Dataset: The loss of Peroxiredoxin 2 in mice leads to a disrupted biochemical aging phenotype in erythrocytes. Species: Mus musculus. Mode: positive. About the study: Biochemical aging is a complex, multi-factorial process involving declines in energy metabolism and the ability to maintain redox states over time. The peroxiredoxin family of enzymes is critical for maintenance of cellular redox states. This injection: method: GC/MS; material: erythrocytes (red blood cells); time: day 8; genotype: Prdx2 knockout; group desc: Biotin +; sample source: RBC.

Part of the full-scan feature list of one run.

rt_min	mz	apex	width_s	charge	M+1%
3.02	233.3	2.2e5	1	-	-
3.03	227.9	1.1e5	2	-	-
3.03	247.9	6.1e4	2	-	-
3.03	250.6	6.2e4	2	-	-
3.05	203.0	1.6e5	1	-	-
3.05	158.3	1.5e5	1	-	-
3.05	202.1	7.4e4	1	-	-
3.05	201.2	6.1e4	1	-	-
3.06	240.8	1.2e5	4	-	-
3.08	118.6	6.1e4	2	-	-
3.08	83.4	7.7e4	3	-	-
3.08	177.3	7.2e4	2	-	-
3.08	267.1	6.4e4	1	-	-
3.10	183.1	8.2e4	1	-	-
3.10	283.2	8.1e4	1	-	-
3.10	153.2	6.7e4	1	-	-
3.10	166.1	1.1e5	1	-	-
3.10	206.5	1.8e5	3	-	-
3.10	183.8	8.2e4	1	-	-
3.11	128.1	1.7e5	3	-	-
3.11	280.8	1.6e5	3	-	-
3.11	142.1	1.3e5	2	-	-
3.11	184.6	8.9e4	3	-	-
3.11	95.9	7.3e4	2	-	-
3.13	209.1	1.2e5	7	-	-
3.13	112.8	6.2e4	2	-	-
3.13	185.8	1.3e5	2	-	-
3.13	204.9	5.7e4	2	-	-
3.14	137.1	5.9e4	1	-	-
3.16	83.2	8.4e4	2	-	-
3.16	70.8	2.5e5	2	-	-
3.17	186.9	2.2e5	1	-	-
3.17	65.2	2.4e5	1	-	-
3.17	139.0	2.0e5	1	-	-
3.17	150.1	1.9e5	1	-	-
3.17	103.0	1.6e5	1	-	-
3.17	95.1	1.5e5	1	-	-
3.17	67.1	1.5e5	2	-	-
3.17	119.1	1.4e5	3	-	-
3.17	51.2	1.1e5	1	-	-
